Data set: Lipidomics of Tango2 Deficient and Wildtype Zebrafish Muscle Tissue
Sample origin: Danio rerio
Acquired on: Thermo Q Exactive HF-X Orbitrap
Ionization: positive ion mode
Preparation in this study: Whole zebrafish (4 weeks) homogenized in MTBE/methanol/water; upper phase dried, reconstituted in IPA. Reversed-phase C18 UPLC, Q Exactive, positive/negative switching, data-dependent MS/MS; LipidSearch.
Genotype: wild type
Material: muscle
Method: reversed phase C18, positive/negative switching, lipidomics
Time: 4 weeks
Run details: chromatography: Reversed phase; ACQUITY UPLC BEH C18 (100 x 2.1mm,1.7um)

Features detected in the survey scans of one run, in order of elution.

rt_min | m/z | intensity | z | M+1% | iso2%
13.49 | 522.438 | 3.3e6 | - | - | -
13.51 | 1018.785 | 1.9e7 | 1 | 56 | -
13.53 | 890.778 | 1.8e7 | 1 | 53 | -
13.53 | 915.674 | 1.7e7 | - | - | -
13.53 | 615.499 | 8.8e6 | - | - | -
13.53 | 976.829 | 7.4e6 | - | - | -
13.53 | 765.602 | 5.7e6 | - | - | -
13.53 | 1716.415 | 5.1e6 | - | - | -
13.53 | 502.311 | 2.5e6 | - | - | -
13.55 | 541.426 | 2.8e7 | 1 | 28 | -
13.55 | 646.651 | 1.7e7 | - | - | -
13.55 | 617.456 | 1.6e7 | 1 | 49 | -
13.55 | 950.769 | 8.6e6 | - | - | -
13.55 | 591.499 | 8.5e6 | - | - | -
13.55 | 507.441 | 7.7e6 | 1 | 33 | -
13.55 | 779.618 | 6.6e6 | - | - | -
13.55 | 1205.335 | 5.2e6 | - | - | -
13.55 | 618.518 | 4.3e6 | - | - | -
13.55 | 794.637 | 3.8e6 | - | - | -
13.55 | 481.146 | 2.4e6 | - | - | -
13.57 | 647.503 | 2.1e7 | 1 | 47 | -
13.57 | 947.713 | 1.8e7 | 1 | 57 | -
13.57 | 645.488 | 1.6e7 | - | - | -
13.57 | 952.777 | 1.4e7 | 1 | 62 | -
13.57 | 1131.853 | 1.0e7 | - | - | -
13.57 | 963.683 | 5.1e6 | - | - | -
13.57 | 1705.404 | 4.5e6 | - | - | -
13.57 | 936.799 | 4.4e6 | - | - | -
13.57 | 503.409 | 2.5e6 | - | - | -
13.60 | 533.457 | 1.5e7 | 1 | 42 | -
13.60 | 909.695 | 8.6e6 | 1 | 55 | -
13.60 | 806.639 | 3.9e6 | - | - | -
13.60 | 661.615 | 3.7e6 | - | - | -
13.60 | 940.791 | 3.0e6 | - | - | -
13.62 | 811.683 | 2.0e7 | - | - | -
13.62 | 833.660 | 1.1e7 | 1 | 59 | -
13.62 | 819.688 | 9.0e6 | - | - | -
13.62 | 1549.388 | 5.6e6 | - | - | -
13.62 | 963.823 | 3.1e6 | - | - | -
13.62 | 333.242 | 2.7e6 | - | - | -
13.64 | 948.763 | 3.2e7 | 1 | 65 | -
13.64 | 934.784 | 1.6e7 | 1 | 68 | -
13.64 | 241.195 | 9.3e6 | - | - | -
13.64 | 977.837 | 6.1e6 | - | - | -
13.64 | 1767.441 | 5.9e6 | 1 | 125 | -
13.64 | 1741.426 | 5.1e6 | - | - | -
13.64 | 340.293 | 3.8e6 | - | - | -
13.66 | 932.742 | 3.3e7 | - | - | -
13.66 | 335.258 | 1.6e7 | 1 | 33 | -
13.66 | 1742.431 | 9.8e6 | 1 | 48 | -
13.66 | 259.206 | 8.4e6 | - | - | -
13.66 | 788.894 | 6.8e6 | - | - | -
13.66 | 1730.417 | 6.5e6 | 1 | 117 | 83
13.66 | 611.468 | 6.3e6 | - | - | -
13.66 | 793.634 | 5.4e6 | - | - | -
13.66 | 1756.430 | 5.1e6 | 1 | 130 | -
13.66 | 1746.391 | 4.2e6 | - | - | -
13.66 | 974.823 | 3.3e6 | - | - | -
13.66 | 1719.418 | 3.3e6 | - | - | -
13.69 | 218.836 | 1.6e7 | - | - | -
13.69 | 617.514 | 9.5e6 | - | - | -
13.69 | 1250.137 | 5.6e6 | - | - | -
13.71 | 916.793 | 8.2e6 | - | - | -
13.71 | 643.471 | 7.3e6 | - | - | -
13.71 | 704.693 | 5.5e6 | - | - | -
13.73 | 581.457 | 5.1e7 | 1 | 44 | -
13.73 | 872.767 | 1.4e7 | - | - | -
13.73 | 1030.823 | 1.2e7 | 1 | 70 | -
13.73 | 686.682 | 9.8e6 | 1 | 62 | -
13.73 | 555.441 | 8.8e6 | 1 | 46 | -
13.73 | 610.492 | 4.0e6 | - | - | -
13.73 | 1497.977 | 3.0e6 | - | - | -
13.73 | 1464.995 | 2.6e6 | - | - | -
13.75 | 994.786 | 3.5e7 | 1 | 75 | -
13.75 | 1202.335 | 2.6e7 | 1 | 109 | -
13.75 | 901.670 | 2.0e7 | 1 | 59 | 22
13.75 | 954.754 | 1.2e7 | 1 | 62 | -
13.75 | 519.441 | 9.6e6 | 1 | 36 | -
13.75 | 936.760 | 8.9e6 | 1 | 62 | -
13.75 | 910.749 | 8.8e6 | 1 | 48 | 40
13.75 | 1447.962 | 8.1e6 | 1 | 115 | -
13.75 | 764.677 | 7.1e6 | 1 | 60 | -
13.75 | 529.425 | 5.7e6 | - | - | -
13.75 | 675.536 | 3.8e6 | - | - | -
13.75 | 578.522 | 3.5e6 | - | - | -
13.75 | 565.568 | 2.5e6 | - | - | -
13.75 | 965.700 | 2.5e6 | - | - | -
13.75 | 1277.353 | 2.3e6 | - | - | -
13.78 | 799.681 | 4.1e7 | 1 | 61 | 20
13.78 | 939.685 | 3.9e7 | 1 | 62 | 23
13.78 | 908.764 | 3.8e7 | - | - | -
13.78 | 1069.350 | 3.5e7 | 1 | 104 | 63
13.78 | 517.425 | 3.4e7 | 1 | 34 | -
13.78 | 1068.351 | 3.2e7 | - | - | -
13.78 | 660.665 | 2.8e7 | 1 | 49 | -
13.78 | 821.663 | 2.5e7 | 1 | 56 | -
13.78 | 611.504 | 1.7e7 | 1 | 44 | -
13.78 | 495.441 | 1.6e7 | - | - | -
13.78 | 974.780 | 1.5e7 | 1 | 66 | 24
13.78 | 911.710 | 9.6e6 | 1 | 66 | -
13.78 | 773.666 | 8.8e6 | - | - | -
13.78 | 980.770 | 6.4e6 | 1 | 67 | -
13.78 | 913.724 | 6.3e6 | - | - | -
13.78 | 796.651 | 6.1e6 | - | - | -
13.78 | 756.554 | 3.9e6 | - | - | -
13.78 | 807.575 | 3.6e6 | - | - | -
13.78 | 834.600 | 3.4e6 | - | - | -
13.78 | 1718.422 | 2.9e6 | - | - | -
13.80 | 922.768 | 3.2e7 | - | - | -
13.80 | 914.761 | 2.1e7 | 1 | 71 | -
13.80 | 960.795 | 8.6e6 | - | - | -
13.80 | 953.760 | 7.3e6 | - | - | -
13.80 | 850.748 | 7.2e6 | - | - | -
13.80 | 837.638 | 5.6e6 | - | - | -
13.80 | 1744.441 | 4.3e6 | - | - | -
13.80 | 781.671 | 3.6e6 | - | - | -
13.80 | 1474.985 | 3.2e6 | - | - | -
13.82 | 961.817 | 1.3e7 | 1 | 66 | -
13.82 | 951.741 | 9.3e6 | - | - | -
13.82 | 537.488 | 8.3e6 | - | - | -
13.82 | 778.691 | 7.2e6 | - | - | -
13.82 | 285.222 | 6.6e6 | - | - | -
13.82 | 267.211 | 6.6e6 | - | - | -
13.82 | 1449.973 | 4.6e6 | - | - | -
13.84 | 847.679 | 5.5e7 | 1 | 54 | -
13.84 | 889.668 | 3.5e7 | 1 | 57 | -
13.84 | 858.725 | 1.4e7 | - | - | -
13.84 | 1020.806 | 1.2e7 | 1 | 81 | -
13.84 | 565.426 | 1.2e7 | 1 | 39 | -
13.84 | 807.685 | 9.6e6 | 1 | 55 | -
13.84 | 973.724 | 5.2e6 | 1 | 96 | -
13.86 | 846.736 | 9.9e6 | - | - | -
13.86 | 973.788 | 4.5e6 | - | - | -
13.86 | 1473.979 | 3.4e6 | - | - | -
13.89 | 915.685 | 4.4e7 | 1 | 67 | 30
13.89 | 1760.458 | 5.5e6 | - | - | -
13.91 | 884.741 | 2.3e7 | 1 | 40 | -
13.91 | 936.793 | 1.8e7 | 1 | 40 | -
13.91 | 1720.449 | 1.2e7 | 1 | 62 | -
13.91 | 1771.478 | 1.2e7 | 1 | 144 | 89
13.91 | 509.457 | 1.0e7 | - | - | -
13.91 | 807.651 | 7.0e6 | - | - | -
13.91 | 795.648 | 6.9e6 | - | - | -
13.91 | 767.620 | 6.6e6 | - | - | -
13.91 | 809.662 | 5.6e6 | - | - | -
13.91 | 978.845 | 4.2e6 | - | - | -
13.93 | 872.750 | 3.8e7 | - | - | -
13.93 | 833.700 | 2.5e7 | 1 | 65 | -
13.93 | 261.221 | 2.1e7 | - | - | -
13.93 | 1745.468 | 1.5e7 | 1 | 130 | 87
13.93 | 317.247 | 1.3e7 | - | - | -
13.93 | 781.634 | 9.2e6 | 1 | 49 | -
13.93 | 521.436 | 8.8e6 | 1 | 54 | -
13.93 | 1719.448 | 6.8e6 | - | - | -
13.93 | 1708.436 | 5.4e6 | 1 | 84 | -
13.93 | 769.636 | 4.9e6 | - | - | -
13.93 | 1751.422 | 4.2e6 | - | - | -
13.95 | 1734.450 | 7.5e6 | 1 | 100 | 54
13.95 | 755.619 | 7.0e6 | - | - | -
13.95 | 1761.465 | 6.0e6 | 1 | 111 | -
13.95 | 964.837 | 3.9e6 | - | - | -
13.98 | 994.785 | 5.7e7 | 1 | 75 | -
13.98 | 927.740 | 3.2e7 | 1 | 54 | -
13.98 | 645.489 | 2.6e7 | 1 | 34 | -
13.98 | 956.774 | 1.8e7 | 1 | 69 | -
13.98 | 650.523 | 1.1e7 | - | - | -
13.98 | 955.793 | 8.3e6 | - | - | -
13.98 | 787.679 | 5.2e6 | - | - | -
14.00 | 924.772 | 2.9e7 | 1 | 56 | -
14.00 | 536.476 | 1.9e7 | - | - | -
14.00 | 531.441 | 1.5e7 | 1 | 40 | -
14.00 | 949.726 | 1.2e7 | 1 | 65 | -
14.00 | 886.743 | 5.3e6 | - | - | -
14.00 | 241.195 | 4.7e6 | - | - | -
14.00 | 786.603 | 3.9e6 | - | - | -
14.02 | 928.778 | 4.0e7 | 1 | 70 | -
14.02 | 1277.355 | 3.3e7 | 1 | 80 | 67
14.02 | 1142.369 | 2.9e7 | 1 | 112 | 108
14.02 | 1276.358 | 2.2e7 | - | - | -
14.02 | 603.527 | 1.8e7 | - | - | -
14.02 | 760.585 | 1.7e7 | - | - | -
14.02 | 567.441 | 1.6e7 | - | - | -
14.02 | 568.445 | 1.0e7 | - | - | -
14.02 | 953.757 | 8.5e6 | - | - | -
14.04 | 902.764 | 1.3e7 | - | - | -
14.04 | 671.505 | 6.1e6 | - | - | -
14.04 | 963.909 | 4.9e6 | - | - | -
14.04 | 975.742 | 4.6e6 | - | - | -
14.04 | 619.530 | 2.2e6 | - | - | -
14.07 | 903.686 | 2.6e7 | 1 | 62 | 26
14.07 | 766.693 | 1.7e7 | 1 | 60 | -
14.07 | 938.780 | 1.4e7 | 1 | 61 | 26
14.07 | 821.702 | 6.2e6 | - | - | -
14.07 | 937.724 | 6.1e6 | 1 | 91 | -
14.07 | 873.744 | 5.6e6 | - | - | -
14.07 | 368.425 | 5.5e6 | - | - | -
14.07 | 385.329 | 2.6e6 | - | - | -
14.09 | 535.473 | 4.1e7 | - | - | -
14.09 | 813.698 | 3.6e7 | - | - | -
14.09 | 835.678 | 2.1e7 | 1 | 58 | -
14.09 | 915.743 | 1.4e7 | - | - | -
14.09 | 912.763 | 1.4e7 | 1 | 38 | -
14.09 | 951.740 | 1.1e7 | 1 | 69 | -
14.09 | 878.677 | 1.1e7 | - | - | -
14.09 | 1022.818 | 1.0e7 | 1 | 90 | -
14.09 | 637.519 | 9.2e6 | 1 | 33 | -
14.09 | 1250.137 | 8.4e6 | 1 | 72 | -
14.09 | 1449.980 | 7.2e6 | 1 | 66 | -
14.09 | 565.512 | 4.1e6 | - | - | -
14.09 | 734.569 | 3.8e6 | - | - | -
14.11 | 891.743 | 4.6e7 | - | - | -
14.11 | 613.519 | 3.9e7 | 1 | 42 | -
14.11 | 949.778 | 3.5e7 | 1 | 67 | 35
14.11 | 604.539 | 3.4e7 | 1 | 28 | -
14.11 | 996.802 | 3.0e7 | 1 | 67 | -
14.11 | 982.789 | 1.5e7 | 1 | 73 | -
14.11 | 913.726 | 1.3e7 | 1 | 81 | -
14.11 | 609.489 | 1.2e7 | 1 | 56 | -
14.11 | 648.507 | 1.0e7 | - | - | -
14.11 | 493.426 | 6.8e6 | - | - | -
14.11 | 1696.444 | 4.1e6 | - | - | -
14.11 | 980.281 | 3.8e6 | - | - | -
14.11 | 1798.488 | 3.7e6 | - | - | -
14.13 | 589.516 | 4.1e7 | 1 | 43 | 11
14.13 | 578.523 | 4.1e7 | 1 | 20 | -
14.13 | 521.457 | 3.3e7 | 1 | 35 | -
14.13 | 958.788 | 2.1e7 | 1 | 92 | -
14.13 | 941.702 | 2.0e7 | 1 | 68 | -
14.13 | 823.678 | 1.6e7 | - | - | -
14.13 | 519.441 | 1.6e7 | - | - | -
14.13 | 495.441 | 1.0e7 | - | - | -
14.13 | 976.795 | 7.8e6 | 1 | 65 | -
14.13 | 999.820 | 7.8e6 | - | - | -
14.13 | 1722.462 | 7.3e6 | - | - | -
14.13 | 652.539 | 6.6e6 | - | - | -
14.13 | 1084.869 | 6.5e6 | - | - | -
14.13 | 685.624 | 4.4e6 | - | - | -
14.13 | 839.657 | 4.2e6 | - | - | -
14.13 | 431.134 | 4.1e6 | - | - | -
14.16 | 552.506 | 9.4e6 | - | - | -
14.16 | 955.776 | 6.8e6 | - | - | -
14.16 | 819.796 | 6.7e6 | 1 | 56 | -
14.16 | 1710.452 | 6.1e6 | - | - | -
14.16 | 668.618 | 4.1e6 | - | - | -
14.18 | 891.685 | 2.7e7 | 1 | 69 | -
14.18 | 975.805 | 5.6e6 | - | - | -
14.20 | 801.698 | 4.6e7 | 1 | 50 | 16
14.20 | 809.702 | 2.0e7 | 1 | 37 | -
14.20 | 865.670 | 1.7e7 | 1 | 48 | 32
14.20 | 1697.463 | 1.5e7 | 1 | 88 | 78
14.20 | 218.837 | 1.3e7 | - | - | -
14.20 | 780.707 | 1.2e7 | 1 | 62 | -
14.20 | 824.684 | 1.0e7 | - | - | -
14.20 | 1671.446 | 8.8e6 | - | - | -
14.20 | 265.252 | 5.0e6 | - | - | -
14.20 | 702.621 | 4.5e6 | - | - | -
14.22 | 874.769 | 3.1e7 | - | - | -
14.22 | 615.498 | 8.6e6 | - | - | -
14.22 | 1713.476 | 6.6e6 | - | - | -
14.24 | 861.733 | 3.0e7 | 1 | 71 | -
14.24 | 835.716 | 2.6e7 | 1 | 60 | 17
14.24 | 1351.373 | 1.8e7 | 1 | 105 | 101
14.24 | 1723.475 | 1.5e7 | 1 | 101 | 48
14.24 | 1776.513 | 1.2e7 | 1 | 58 | -
14.24 | 1350.373 | 1.1e7 | - | - | -
14.24 | 337.274 | 1.0e7 | - | - | -
14.24 | 901.777 | 7.7e6 | 1 | 68 | -
14.24 | 262.225 | 4.5e6 | - | - | -
14.27 | 1217.389 | 2.7e7 | 1 | 118 | 67
14.27 | 1216.388 | 2.0e7 | - | - | -
14.27 | 1749.492 | 1.6e7 | 1 | 109 | 63
14.27 | 887.754 | 7.7e6 | - | - | -
14.27 | 1135.057 | 7.1e6 | 1 | 67 | -
14.27 | 783.651 | 7.0e6 | - | - | -
14.27 | 523.452 | 6.0e6 | - | - | -
14.27 | 940.835 | 5.7e6 | - | - | -
14.27 | 769.635 | 5.6e6 | - | - | -
14.29 | 647.504 | 2.5e7 | 1 | 40 | -
14.29 | 930.762 | 2.0e7 | - | - | -
14.29 | 797.666 | 4.6e6 | - | - | -
14.31 | 1711.477 | 1.0e7 | 1 | 123 | -
14.31 | 1737.492 | 9.0e6 | 1 | 120 | -
14.31 | 1686.456 | 6.4e6 | - | - | -
14.33 | 837.694 | 2.8e7 | 1 | 63 | -
14.33 | 507.441 | 3.6e6 | - | - | -
14.36 | 806.724 | 5.5e7 | 1 | 51 | -
14.36 | 973.805 | 4.2e7 | - | - | -
14.36 | 917.699 | 2.9e7 | 1 | 65 | -
14.36 | 569.456 | 1.9e7 | - | - | -
14.36 | 953.801 | 1.6e7 | - | - | -
14.36 | 927.787 | 9.6e6 | - | - | -
14.36 | 786.601 | 7.6e6 | - | - | -
14.36 | 1022.818 | 6.4e6 | - | - | -
14.36 | 788.616 | 5.7e6 | - | - | -
14.36 | 914.729 | 5.3e6 | - | - | -
14.36 | 797.702 | 4.9e6 | - | - | -
14.36 | 431.134 | 4.5e6 | - | - | -
14.36 | 1763.501 | 4.4e6 | 1 | 130 | -
14.36 | 613.487 | 3.8e6 | - | - | -
14.36 | 959.778 | 3.4e6 | - | - | -
14.38 | 533.457 | 1.3e7 | 1 | 38 | -
14.38 | 849.736 | 1.0e7 | 1 | 60 | -
14.38 | 645.488 | 8.1e6 | - | - | -
14.38 | 241.195 | 6.6e6 | - | - | -
14.38 | 259.206 | 5.5e6 | - | - | -
14.38 | 531.440 | 4.3e6 | - | - | -
14.38 | 334.128 | 3.9e6 | - | - | -
14.38 | 888.713 | 3.6e6 | - | - | -
14.38 | 677.550 | 3.6e6 | - | - | -
14.40 | 996.803 | 2.0e7 | 1 | 94 | -
14.40 | 823.717 | 9.2e6 | 1 | 74 | -
14.40 | 875.760 | 4.8e6 | - | - | -
14.42 | 621.488 | 2.6e7 | 1 | 44 | -
14.42 | 649.519 | 2.2e7 | - | - | -
14.42 | 931.775 | 2.1e7 | - | - | -
14.42 | 651.535 | 1.5e7 | 1 | 46 | -
14.42 | 914.782 | 1.2e7 | 1 | 46 | -
14.42 | 917.756 | 1.0e7 | - | - | -
14.42 | 1700.473 | 8.3e6 | - | - | -
14.42 | 957.794 | 8.0e6 | - | - | -
14.42 | 668.617 | 4.2e6 | - | - | -
14.42 | 980.279 | 3.6e6 | - | - | -
14.44 | 893.757 | 4.7e7 | - | - | -
14.44 | 615.535 | 3.1e7 | 1 | 52 | -
14.44 | 611.503 | 2.8e7 | 1 | 47 | -
14.44 | 998.817 | 2.8e7 | 1 | 86 | -
14.44 | 905.701 | 2.1e7 | 1 | 73 | 23
14.44 | 1024.833 | 1.7e7 | 1 | 71 | 32
14.44 | 879.687 | 1.5e7 | 1 | 67 | -
14.44 | 966.809 | 1.4e7 | 1 | 66 | -
14.44 | 1740.494 | 8.7e6 | 1 | 69 | -
14.44 | 784.585 | 7.1e6 | - | - | -
14.44 | 953.755 | 6.8e6 | 1 | 88 | -
14.44 | 977.821 | 5.9e6 | - | - | -
14.44 | 685.624 | 4.4e6 | - | - | -
14.44 | 311.258 | 3.6e6 | - | - | -
14.44 | 808.585 | 3.4e6 | - | - | -
14.44 | 362.327 | 3.0e6 | - | - | -
14.47 | 1291.408 | 5.0e7 | 1 | 109 | 91
14.47 | 1425.392 | 2.8e7 | 1 | 112 | -
14.47 | 960.803 | 2.4e7 | 1 | 75 | -
14.47 | 926.787 | 2.2e7 | - | - | -
14.47 | 1424.390 | 2.0e7 | - | - | -
14.47 | 940.795 | 2.0e7 | 1 | 78 | 22
14.47 | 915.741 | 1.8e7 | 1 | 54 | -
14.47 | 943.716 | 1.6e7 | 1 | 41 | -
14.47 | 971.768 | 1.6e7 | - | - | -
14.47 | 1001.838 | 1.2e7 | - | - | -
14.47 | 653.550 | 9.4e6 | 1 | 48 | -
14.47 | 978.812 | 7.9e6 | - | - | -
14.47 | 933.780 | 7.5e6 | - | - | -
14.47 | 1451.994 | 5.6e6 | 1 | 88 | 73
14.47 | 675.535 | 3.9e6 | - | - | -
14.49 | 591.533 | 4.0e7 | 1 | 47 | -
14.49 | 1290.407 | 3.6e7 | - | - | -
14.49 | 613.519 | 3.0e7 | 1 | 51 | -
14.49 | 565.514 | 2.5e7 | - | - | -
14.49 | 825.695 | 1.9e7 | 1 | 67 | -
14.49 | 495.441 | 1.8e7 | 1 | 35 | -
14.49 | 768.707 | 1.8e7 | 1 | 50 | -
14.49 | 558.460 | 5.5e6 | - | - | -
14.49 | 799.679 | 5.4e6 | - | - | -
14.49 | 1688.469 | 5.1e6 | - | - | -
14.49 | 340.293 | 4.8e6 | - | - | -
14.49 | 1715.486 | 4.8e6 | - | - | -
14.49 | 645.630 | 4.6e6 | - | - | -
14.49 | 593.457 | 4.3e6 | - | - | -
14.49 | 226.136 | 3.9e6 | - | - | -
14.51 | 867.686 | 1.3e7 | 1 | 59 | -
14.51 | 1675.470 | 8.8e6 | 1 | 92 | 71
14.51 | 836.742 | 7.8e6 | - | - | -
14.51 | 782.570 | 6.9e6 | - | - | -
14.51 | 806.570 | 6.6e6 | - | - | -
14.51 | 1752.504 | 6.4e6 | - | - | -
14.51 | 803.712 | 6.3e6 | 1 | 73 | -
14.51 | 1691.492 | 6.3e6 | - | - | -
14.51 | 1650.461 | 5.6e6 | - | - | -
14.56 | 919.717 | 2.7e7 | 1 | 64 | -
14.56 | 888.780 | 1.8e7 | 1 | 35 | -
14.56 | 263.237 | 6.0e6 | - | - | -
14.58 | 863.750 | 4.1e7 | 1 | 56 | -
14.58 | 1753.526 | 2.9e7 | 1 | 134 | 72
14.58 | 1779.543 | 1.8e7 | 1 | 82 | 77
14.60 | 837.731 | 4.3e7 | 1 | 63 | 22
14.60 | 1727.512 | 2.8e7 | 1 | 114 | 76
14.60 | 893.700 | 2.6e7 | 1 | 56 | -
14.60 | 317.248 | 1.4e7 | - | - | -
14.60 | 617.515 | 9.1e6 | - | - | -
14.60 | 1717.503 | 9.0e6 | - | - | -
14.62 | 261.221 | 2.4e7 | - | - | -
14.62 | 218.841 | 2.3e7 | - | - | -
14.62 | 811.716 | 2.0e7 | 1 | 59 | -
14.62 | 1701.493 | 1.3e7 | 1 | 126 | 77
14.62 | 313.274 | 1.1e7 | - | - | -
14.62 | 243.211 | 5.9e6 | - | - | -
14.64 | 649.520 | 2.8e7 | 1 | 50 | -
14.64 | 1690.489 | 7.8e6 | - | - | -
14.64 | 499.451 | 5.1e6 | - | - | -
14.67 | 938.790 | 2.8e7 | - | - | -
14.67 | 1499.413 | 2.5e7 | 1 | 87 | 99
